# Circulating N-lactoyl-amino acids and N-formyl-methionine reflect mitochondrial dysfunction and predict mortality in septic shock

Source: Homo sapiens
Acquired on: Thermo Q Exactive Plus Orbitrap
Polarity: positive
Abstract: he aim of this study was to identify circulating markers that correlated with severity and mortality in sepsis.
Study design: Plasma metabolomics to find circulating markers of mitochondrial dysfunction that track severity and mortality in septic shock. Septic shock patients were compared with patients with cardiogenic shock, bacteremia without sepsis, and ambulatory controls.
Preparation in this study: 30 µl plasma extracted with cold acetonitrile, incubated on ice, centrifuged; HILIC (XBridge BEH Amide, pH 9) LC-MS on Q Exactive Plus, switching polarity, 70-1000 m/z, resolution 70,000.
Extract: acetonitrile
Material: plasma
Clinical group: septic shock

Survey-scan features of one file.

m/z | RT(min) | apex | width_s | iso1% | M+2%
303.236 | 2.56 | 3.5e4 | 23 | - | -
231.084 | 2.58 | 3.2e4 | 13 | - | -
121.072 | 2.60 | 5.7e5 | 9 | 2 | -
102.066 | 2.62 | 3.1e5 | 11 | 4 | -
140.068 | 2.62 | 4.5e4 | 23 | - | -
86.060 | 2.65 | 6.7e5 | 14 | 5 | -
313.219 | 2.65 | 1.2e5 | 33 | - | -
113.071 | 2.65 | 9.7e4 | 14 | - | -
533.325 | 2.65 | 9.6e4 | 33 | - | -
188.014 | 2.65 | 9.5e4 | 10 | - | -
171.088 | 2.65 | 9.3e4 | 13 | - | -
208.111 | 2.65 | 7.3e4 | 10 | - | -
174.036 | 2.65 | 6.9e4 | 10 | - | -
488.277 | 2.65 | 6.4e4 | 36 | 30 | -
132.048 | 2.65 | 4.1e4 | 11 | - | -
330.227 | 2.65 | 3.0e4 | 27 | - | -
150.058 | 2.67 | 5.0e5 | 13 | - | -
199.082 | 2.67 | 3.7e5 | 13 | 7 | -
221.064 | 2.67 | 1.7e5 | 13 | 9 | -
432.310 | 2.69 | 4.6e5 | 38 | 30 | 5
414.300 | 2.69 | 3.0e5 | 37 | - | -
451.324 | 2.69 | 1.8e5 | 37 | - | -
90.037 | 2.69 | 5.9e4 | 13 | - | -
237.038 | 2.69 | 5.4e4 | 14 | - | -
144.927 | 2.69 | 4.6e4 | 36 | - | -
211.119 | 2.69 | 4.5e4 | 13 | - | -
123.941 | 2.69 | 3.7e4 | 37 | - | -
167.093 | 2.71 | 2.2e5 | 13 | 11 | -
146.081 | 2.75 | 4.3e5 | 6 | 7 | -
142.061 | 2.77 | 1.4e5 | 11 | - | -
512.334 | 2.77 | 1.2e5 | 38 | 27 | -
300.217 | 2.77 | 1.0e5 | 23 | - | -
199.108 | 2.77 | 8.8e4 | 14 | - | -
267.077 | 2.77 | 6.4e4 | 13 | - | -
467.348 | 2.77 | 6.2e4 | 37 | - | -
358.258 | 2.79 | 1.4e5 | 32 | 24 | -
271.165 | 2.79 | 1.4e5 | 32 | 12 | -
235.119 | 2.79 | 1.3e5 | 13 | 11 | -
204.134 | 2.79 | 1.1e5 | 10 | - | -
291.222 | 2.79 | 9.6e4 | 22 | - | -
291.219 | 2.79 | 8.3e4 | 22 | - | -
494.285 | 2.79 | 7.4e4 | 33 | 29 | -
245.095 | 2.79 | 5.5e4 | 11 | - | -
290.230 | 2.79 | 4.3e4 | 22 | - | -
168.063 | 2.79 | 4.1e4 | 11 | - | -
212.103 | 2.79 | 3.3e4 | 13 | - | -
128.082 | 2.82 | 3.2e5 | 10 | 7 | -
85.028 | 2.82 | 7.6e4 | 25 | - | -
291.214 | 2.82 | 3.2e4 | 20 | - | -
137.046 | 2.84 | 6.7e4 | 13 | - | -
154.097 | 2.84 | 4.9e4 | 11 | - | -
140.082 | 2.84 | 3.2e4 | 31 | - | -
189.055 | 2.84 | 3.1e4 | 11 | - | -
248.168 | 2.84 | 3.0e4 | 20 | - | -
132.987 | 2.86 | 1.9e5 | 19 | - | -
107.967 | 2.86 | 1.3e5 | 36 | - | -
285.071 | 2.86 | 1.0e5 | 23 | 15 | -
167.073 | 2.86 | 4.6e4 | 10 | - | -
135.997 | 2.90 | 1.1e5 | 15 | - | -
314.170 | 2.90 | 3.5e4 | 15 | - | -
360.274 | 2.92 | 9.5e4 | 27 | 22 | -
224.029 | 2.92 | 9.1e4 | 19 | 11 | -
356.243 | 2.92 | 3.7e4 | 47 | - | -
472.303 | 2.94 | 3.0e5 | 34 | 29 | -
139.048 | 2.94 | 3.2e4 | 12 | - | -
450.321 | 2.96 | 5.7e5 | 37 | - | -
137.071 | 2.96 | 5.4e5 | 23 | 8 | -
479.228 | 2.96 | 1.6e5 | 27 | 28 | -
166.072 | 2.96 | 1.0e5 | 10 | - | -
359.124 | 2.96 | 1.0e5 | 25 | - | -
143.081 | 2.96 | 6.8e4 | 28 | - | -
386.123 | 2.96 | 5.0e4 | 23 | - | -
108.056 | 2.96 | 4.2e4 | 25 | - | -
288.087 | 2.96 | 4.0e4 | 23 | - | -
477.213 | 2.96 | 3.5e4 | 24 | - | -
415.303 | 2.99 | 8.1e4 | 37 | - | -
293.147 | 2.99 | 7.9e4 | 31 | - | -
582.244 | 2.99 | 6.5e4 | 25 | - | -
176.043 | 2.99 | 5.4e4 | 12 | - | -
215.069 | 2.99 | 4.0e4 | 8 | - | -
188.054 | 2.99 | 3.4e4 | 12 | - | -
305.085 | 3.01 | 5.0e5 | 12 | 12 | -
112.051 | 3.01 | 4.9e5 | 13 | 4 | -
321.059 | 3.01 | 1.9e5 | 13 | 12 | 7
341.156 | 3.01 | 1.9e5 | 10 | 13 | -
283.103 | 3.01 | 1.7e5 | 13 | 13 | -
185.092 | 3.01 | 9.7e4 | 12 | - | -
344.156 | 3.01 | 9.3e4 | 10 | - | -
141.139 | 3.01 | 7.2e4 | 12 | - | -
605.236 | 3.01 | 4.4e4 | 15 | 37 | -
265.116 | 3.01 | 4.4e4 | 42 | - | -
583.756 | 3.01 | 4.1e4 | 12 | - | -
151.061 | 3.03 | 4.7e5 | 13 | 6 | -
136.062 | 3.03 | 2.8e5 | 13 | 7 | -
202.180 | 3.05 | 1.4e5 | 8 | - | -
145.076 | 3.05 | 4.6e4 | 13 | - | -
199.001 | 3.05 | 3.6e4 | 27 | - | -
246.108 | 3.05 | 3.5e4 | 8 | - | -
289.071 | 3.05 | 3.1e4 | 24 | - | -
174.998 | 3.07 | 1.6e5 | 16 | - | -
